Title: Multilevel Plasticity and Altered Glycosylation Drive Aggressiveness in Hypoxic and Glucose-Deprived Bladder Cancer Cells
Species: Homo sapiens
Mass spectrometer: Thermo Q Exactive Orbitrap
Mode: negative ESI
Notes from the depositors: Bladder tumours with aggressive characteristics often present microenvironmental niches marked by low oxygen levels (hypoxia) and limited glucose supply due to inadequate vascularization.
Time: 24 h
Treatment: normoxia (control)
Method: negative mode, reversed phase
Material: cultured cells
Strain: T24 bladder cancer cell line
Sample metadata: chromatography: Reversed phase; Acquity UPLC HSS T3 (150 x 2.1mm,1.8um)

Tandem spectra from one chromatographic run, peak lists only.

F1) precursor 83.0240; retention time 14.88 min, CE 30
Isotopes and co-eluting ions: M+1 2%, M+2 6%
51.942 2
66.958 3
83.024 100

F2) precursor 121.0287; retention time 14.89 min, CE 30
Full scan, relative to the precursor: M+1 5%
61.987 22
65.997 21
89.010 9
93.034 18
97.883 10
121.029 100

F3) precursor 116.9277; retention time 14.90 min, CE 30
66.009 17
90.009 2
99.925 25
100.925 2
116.928 100

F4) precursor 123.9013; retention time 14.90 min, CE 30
65.997 3
77.004 2
79.956 5
94.980 6
96.019 14
96.959 13
123.901 100

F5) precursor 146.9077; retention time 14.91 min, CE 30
57.975 6
61.987 100
146.908 4

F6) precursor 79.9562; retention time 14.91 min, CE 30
70.021 1
79.956 100

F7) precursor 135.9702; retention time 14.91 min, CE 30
65.013 7
66.008 8
93.020 11
109.051 5
109.941 100
135.970 28

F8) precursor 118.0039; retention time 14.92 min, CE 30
66.009 100
100.925 7
118.004 16

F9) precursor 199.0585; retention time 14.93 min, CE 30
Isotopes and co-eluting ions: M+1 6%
61.987 100
165.071 3

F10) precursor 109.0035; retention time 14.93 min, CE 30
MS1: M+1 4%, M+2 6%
66.008 51
81.993 100
99.925 55

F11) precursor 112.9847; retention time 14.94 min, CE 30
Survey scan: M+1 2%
68.995 100
112.985 4

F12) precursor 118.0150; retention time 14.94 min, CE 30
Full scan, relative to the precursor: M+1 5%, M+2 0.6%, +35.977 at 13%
66.009 100
100.925 9
118.015 73

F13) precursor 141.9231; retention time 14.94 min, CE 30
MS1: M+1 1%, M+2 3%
99.925 100
100.925 7
109.933 10
141.923 6

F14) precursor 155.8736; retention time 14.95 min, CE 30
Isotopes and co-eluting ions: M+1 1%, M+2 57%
57.974 100
77.005 16
80.964 26
85.003 39
89.023 4
108.990 4
113.925 15
155.874 90

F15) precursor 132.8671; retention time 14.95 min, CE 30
59.033 2
68.995 59
90.009 4
93.019 2
99.997 3
106.003 4
106.040 3
112.985 22
115.003 10
115.920 31
132.867 100

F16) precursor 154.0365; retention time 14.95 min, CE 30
66.008 7
68.994 4
85.003 80
87.999 95
96.959 10
102.030 5
103.994 5
127.025 100
154.037 7

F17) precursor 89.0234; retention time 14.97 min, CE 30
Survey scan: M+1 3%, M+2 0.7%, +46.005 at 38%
52.997 4
63.711 5
75.771 5
77.846 5
81.072 5
89.023 100

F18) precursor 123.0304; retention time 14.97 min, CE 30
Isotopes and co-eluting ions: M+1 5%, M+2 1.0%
56.923 6
71.901 5
79.956 13
84.999 6
96.019 100

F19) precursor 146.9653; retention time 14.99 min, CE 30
57.974 6
61.987 100

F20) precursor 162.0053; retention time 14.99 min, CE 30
61.987 19
66.009 55
115.920 100
116.920 9
118.015 74
118.992 6
125.899 4
127.897 3

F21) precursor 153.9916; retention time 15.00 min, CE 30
66.008 21
76.024 4
85.003 82
85.928 4
87.999 83
96.959 8
102.030 6
103.994 7
127.025 100
153.992 69

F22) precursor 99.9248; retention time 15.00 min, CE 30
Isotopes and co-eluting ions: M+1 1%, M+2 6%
55.849 1
56.028 2
65.268 1
75.652 2
99.925 100

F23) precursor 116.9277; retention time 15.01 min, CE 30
66.009 18
90.009 3
99.925 26
100.925 3
116.928 100

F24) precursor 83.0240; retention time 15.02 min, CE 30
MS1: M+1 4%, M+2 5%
53.183 2
53.772 2
55.513 2
66.958 3
79.346 3
83.024 100

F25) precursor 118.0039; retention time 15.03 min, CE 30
66.009 100
100.925 7
118.004 15

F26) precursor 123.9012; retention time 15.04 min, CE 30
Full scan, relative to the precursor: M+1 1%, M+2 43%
65.997 4
79.956 5
93.871 3
94.980 4
96.019 16
96.959 5
123.901 100

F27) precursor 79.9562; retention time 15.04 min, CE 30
79.956 100

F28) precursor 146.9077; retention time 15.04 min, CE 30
57.974 6
61.987 100
146.908 4

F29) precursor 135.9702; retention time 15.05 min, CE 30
65.013 9
65.997 4
66.009 8
80.964 4
93.020 6
109.051 4
109.941 100
135.970 25

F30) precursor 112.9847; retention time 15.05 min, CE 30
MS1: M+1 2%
68.995 100
112.985 3

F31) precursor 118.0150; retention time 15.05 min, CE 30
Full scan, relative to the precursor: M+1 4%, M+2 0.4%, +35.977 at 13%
66.009 100
100.925 6
118.015 69

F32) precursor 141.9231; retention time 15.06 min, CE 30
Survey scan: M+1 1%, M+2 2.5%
99.925 100
100.925 7
109.933 11
141.923 7

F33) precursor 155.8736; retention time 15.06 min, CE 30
57.974 100
66.008 4
77.006 14
80.964 29
85.003 35
96.959 4
108.990 12
113.926 11
155.874 71

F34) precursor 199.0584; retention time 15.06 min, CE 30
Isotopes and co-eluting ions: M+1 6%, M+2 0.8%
61.987 100
165.065 4
165.120 3

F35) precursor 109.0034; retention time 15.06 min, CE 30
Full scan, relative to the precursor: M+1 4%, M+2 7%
65.013 55
76.902 44
81.992 100

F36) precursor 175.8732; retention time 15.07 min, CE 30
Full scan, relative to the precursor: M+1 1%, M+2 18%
79.956 6
95.916 100
165.069 3

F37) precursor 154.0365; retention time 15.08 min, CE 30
66.009 7
85.003 88
87.999 80
96.959 6
103.994 6
127.025 100
134.127 4
154.037 7

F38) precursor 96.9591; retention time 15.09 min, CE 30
69.463 1
79.956 2
86.599 1
96.959 100

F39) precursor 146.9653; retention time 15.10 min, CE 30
57.975 6
61.987 100

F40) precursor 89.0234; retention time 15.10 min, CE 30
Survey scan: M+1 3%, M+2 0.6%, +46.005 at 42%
52.059 4
60.605 4
68.862 4
72.994 5
73.181 4
77.849 5
89.023 100

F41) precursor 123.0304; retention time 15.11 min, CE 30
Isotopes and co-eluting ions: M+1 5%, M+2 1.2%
60.043 5
65.997 8
79.956 10
96.019 100
106.060 6

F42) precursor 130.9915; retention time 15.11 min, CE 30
61.987 100
115.920 4

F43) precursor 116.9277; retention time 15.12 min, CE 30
66.009 13
90.009 2
99.925 25
100.925 3
116.928 100

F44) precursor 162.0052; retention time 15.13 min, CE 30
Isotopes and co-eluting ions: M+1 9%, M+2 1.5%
61.987 16
66.009 51
115.920 100
116.920 7
118.015 80
118.992 7
125.899 9

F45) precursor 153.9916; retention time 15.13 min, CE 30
66.008 9
85.003 62
87.999 63
102.030 5
103.994 4
127.025 100
153.992 55

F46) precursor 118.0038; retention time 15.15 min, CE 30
66.009 100
100.925 7
118.004 14

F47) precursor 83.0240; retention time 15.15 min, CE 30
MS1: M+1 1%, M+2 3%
53.067 2
66.958 4
69.945 2
83.024 100

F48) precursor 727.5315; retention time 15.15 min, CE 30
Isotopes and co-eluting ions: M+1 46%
74.993 3
78.958 6
110.991 3
122.908 4
143.854 4
165.069 5
166.096 3
203.244 3
204.869 4
279.235 8
281.250 100
281.279 6
282.308 5
432.020 5
660.269 7

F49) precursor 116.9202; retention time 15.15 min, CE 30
66.009 59
73.028 3
90.009 14
99.925 100
100.925 12

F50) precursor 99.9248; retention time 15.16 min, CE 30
62.276 2
82.446 2
83.653 2
84.433 2
84.734 2
87.741 2
94.177 2
99.925 100

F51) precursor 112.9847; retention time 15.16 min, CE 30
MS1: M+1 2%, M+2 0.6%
68.995 100
112.985 3

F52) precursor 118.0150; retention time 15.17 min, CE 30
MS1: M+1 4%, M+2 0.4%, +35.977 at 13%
66.009 100
100.925 7
118.015 69

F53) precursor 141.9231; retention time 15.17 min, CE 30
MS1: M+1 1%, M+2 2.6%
99.925 100
100.925 7
109.933 10
141.923 7

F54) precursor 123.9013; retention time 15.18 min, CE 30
65.997 4
79.956 5
94.980 5
96.019 20
96.959 13
97.865 2
123.901 100

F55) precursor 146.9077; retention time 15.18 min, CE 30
57.975 7
61.987 100
146.908 4

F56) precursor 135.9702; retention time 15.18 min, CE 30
65.013 7
66.009 10
80.964 6
93.019 8
109.051 7
109.941 100
135.970 28

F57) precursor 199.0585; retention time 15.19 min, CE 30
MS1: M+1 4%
61.987 100

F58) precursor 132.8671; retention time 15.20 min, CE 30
65.997 2
68.995 52
90.009 5
106.003 4
112.985 17
115.003 3
115.920 33
132.867 100

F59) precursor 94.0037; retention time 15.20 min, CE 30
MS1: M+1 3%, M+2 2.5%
52.914 39
66.008 62
67.000 55
79.956 87
94.004 100

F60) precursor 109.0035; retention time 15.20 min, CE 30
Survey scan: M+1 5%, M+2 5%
66.008 56
81.992 50
99.925 67
102.944 41
109.003 100

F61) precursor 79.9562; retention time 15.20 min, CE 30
79.956 100

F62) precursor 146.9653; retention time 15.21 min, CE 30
57.974 4
61.987 100

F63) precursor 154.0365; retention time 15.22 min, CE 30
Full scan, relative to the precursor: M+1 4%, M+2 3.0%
66.009 9
85.003 65
87.999 63
96.959 6
102.030 7
103.994 6
127.025 100
154.037 7

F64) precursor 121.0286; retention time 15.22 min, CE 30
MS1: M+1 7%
50.015 8
58.079 8
61.987 51
65.997 19
84.054 9
121.029 100

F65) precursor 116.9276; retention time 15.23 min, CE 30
66.009 14
73.028 1
90.009 3
99.925 27
100.925 2
116.928 100

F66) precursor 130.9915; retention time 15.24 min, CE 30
61.987 100

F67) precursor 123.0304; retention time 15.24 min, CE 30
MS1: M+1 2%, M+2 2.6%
67.892 6
75.072 6
79.956 16
85.036 6
94.980 6
96.019 100

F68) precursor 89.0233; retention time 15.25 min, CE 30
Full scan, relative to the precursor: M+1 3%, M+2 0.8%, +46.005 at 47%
51.115 4
71.954 5
73.399 6
89.023 100

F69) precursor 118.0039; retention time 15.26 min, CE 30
66.009 100
100.925 7
118.004 14

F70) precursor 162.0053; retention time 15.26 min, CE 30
61.987 21
66.009 48
115.920 100
118.015 72
118.991 3
125.899 6
127.897 6

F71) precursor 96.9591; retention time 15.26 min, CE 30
79.956 2
96.959 100

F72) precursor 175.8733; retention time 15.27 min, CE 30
95.916 100
165.085 4

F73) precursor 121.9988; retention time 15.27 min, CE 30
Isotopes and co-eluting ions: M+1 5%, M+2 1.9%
54.046 10
61.987 100
63.001 11
76.887 10
79.093 10
96.019 86

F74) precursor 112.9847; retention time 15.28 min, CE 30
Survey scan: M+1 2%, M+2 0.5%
68.995 100
112.985 4
